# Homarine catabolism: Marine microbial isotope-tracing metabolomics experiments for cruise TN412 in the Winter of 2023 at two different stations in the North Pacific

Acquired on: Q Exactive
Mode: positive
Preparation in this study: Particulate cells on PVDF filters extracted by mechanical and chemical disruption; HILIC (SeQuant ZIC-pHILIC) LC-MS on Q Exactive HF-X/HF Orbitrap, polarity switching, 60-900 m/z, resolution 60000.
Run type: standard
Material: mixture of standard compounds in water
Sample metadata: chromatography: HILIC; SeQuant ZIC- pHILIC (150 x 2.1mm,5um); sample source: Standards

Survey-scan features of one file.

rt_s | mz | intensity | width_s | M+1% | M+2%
382 | 81.045 | 1.7e5 | 19 | - | -
382 | 96.045 | 1.2e5 | 23 | - | -
382 | 138.477 | 8.3e4 | 16 | - | -
382 | 126.434 | 5.5e4 | 10 | - | -
383 | 263.114 | 8.0e4 | 7 | - | -
383 | 75.100 | 6.8e4 | 7 | - | -
383 | 93.058 | 1.1e5 | 20 | - | -
383 | 128.073 | 1.1e5 | 18 | - | -
383 | 95.069 | 8.4e4 | 18 | - | -
383 | 215.088 | 6.3e4 | 26 | - | -
384 | 252.122 | 1.3e5 | 15 | - | -
384 | 353.937 | 5.4e4 | 11 | - | -
385 | 96.081 | 9.2e4 | 50 | - | -
386 | 108.056 | 2.6e5 | 20 | - | -
386 | 114.119 | 1.5e5 | 120 | - | -
386 | 337.154 | 1.3e5 | 25 | - | -
386 | 95.025 | 1.0e5 | 74 | - | -
386 | 137.635 | 9.9e4 | 23 | - | -
386 | 497.136 | 8.4e4 | 16 | - | -
386 | 463.401 | 5.1e4 | 15 | - | -
387 | 144.081 | 1.9e5 | 25 | - | -
387 | 107.077 | 1.3e5 | 27 | - | -
387 | 125.700 | 6.9e4 | 15 | - | -
387 | 76.040 | 5.3e4 | 12 | - | -
388 | 247.156 | 1.5e5 | 18 | - | -
388 | 360.228 | 1.3e5 | 23 | - | -
388 | 79.055 | 8.0e4 | 26 | - | -
388 | 105.045 | 6.7e4 | 28 | - | -
389 | 376.047 | 2.1e5 | 23 | - | -
389 | 110.097 | 9.5e4 | 67 | - | -
389 | 274.274 | 7.4e4 | 15 | - | -
389 | 117.103 | 4.4e4 | 24 | - | -
389 | 273.107 | 4.2e4 | 6 | - | -
390 | 93.070 | 1.9e5 | 171 | - | -
390 | 91.042 | 1.3e5 | 28 | - | -
390 | 90.092 | 1.1e5 | 53 | - | -
390 | 289.041 | 1.1e5 | 26 | - | -
390 | 126.141 | 8.1e4 | 15 | - | -
390 | 163.123 | 7.7e4 | 13 | - | -
391 | 128.071 | 1.9e5 | 19 | - | -
391 | 459.431 | 5.1e4 | 25 | - | -
392 | 430.130 | 8.7e4 | 14 | - | -
393 | 113.035 | 2.3e5 | 12 | - | -
393 | 77.039 | 1.3e5 | 20 | - | -
393 | 142.086 | 9.2e4 | 64 | - | -
393 | 478.147 | 9.2e4 | 14 | - | -
393 | 104.063 | 8.3e4 | 15 | - | -
393 | 267.059 | 7.7e4 | 14 | - | -
393 | 112.421 | 6.0e4 | 38 | - | -
393 | 167.093 | 4.1e4 | 6 | - | -
393 | 104.058 | 1.8e5 | 25 | - | -
393 | 102.047 | 7.3e4 | 15 | - | -
393 | 415.296 | 6.5e4 | 19 | - | -
393 | 494.170 | 4.5e4 | 13 | - | -
393 | 123.961 | 3.9e4 | 10 | - | -
393 | 223.097 | 3.6e4 | 5 | - | -
394 | 105.045 | 6.2e4 | 14 | - | -
395 | 95.050 | 1.1e5 | 19 | - | -
395 | 235.081 | 8.8e4 | 27 | - | -
395 | 333.185 | 7.5e4 | 25 | - | -
395 | 475.141 | 6.1e4 | 20 | - | -
395 | 343.296 | 5.2e4 | 18 | - | -
395 | 302.065 | 3.6e4 | 17 | - | -
396 | 91.055 | 1.9e5 | 222 | - | -
396 | 493.167 | 1.7e5 | 19 | - | -
396 | 139.988 | 5.2e4 | 16 | - | -
396 | 345.066 | 5.1e4 | 17 | - | -
396 | 132.066 | 4.8e4 | 36 | - | -
396 | 97.089 | 4.4e4 | 11 | - | -
397 | 417.135 | 2.1e5 | 27 | - | -
397 | 284.197 | 1.3e5 | 34 | - | -
399 | 123.094 | 8.3e4 | 25 | - | -
399 | 445.166 | 7.1e4 | 29 | - | -
400 | 193.095 | 7.6e4 | 48 | - | -
401 | 147.100 | 4.6e4 | 10 | - | -
403 | 230.248 | 6.7e4 | 34 | - | -
403 | 297.049 | 6.4e4 | 64 | - | -
403 | 112.175 | 4.0e4 | 12 | - | -
403 | 85.040 | 3.6e4 | 9 | - | -
403 | 215.088 | 3.6e4 | 7 | - | -
403 | 226.180 | 5.1e4 | 21 | - | -
404 | 256.166 | 9.0e4 | 30 | - | -
404 | 315.301 | 4.9e4 | 41 | - | -
404 | 172.097 | 4.0e4 | 56 | - | -
405 | 234.185 | 5.5e4 | 15 | - | -
405 | 135.102 | 3.4e4 | 27 | - | -
405 | 352.072 | 3.0e4 | 7 | - | -
406 | 313.144 | 4.1e4 | 16 | - | -
406 | 207.018 | 2.6e4 | 11 | - | -
407 | 109.102 | 3.8e4 | 14 | - | -
407 | 114.128 | 2.8e4 | 9 | - | -
408 | 89.060 | 3.7e4 | 7 | - | -
408 | 96.056 | 2.7e4 | 7 | - | -
409 | 119.082 | 1.6e5 | 5 | - | -
409 | 492.324 | 3.4e4 | 5 | - | -
409 | 67.042 | 3.0e4 | 10 | - | -
410 | 112.025 | 2.8e4 | 18 | - | -
410 | 115.095 | 2.7e4 | 5 | - | -
411 | 136.062 | 1.4e5 | 18 | - | -
411 | 128.082 | 9.4e4 | 5 | - | -
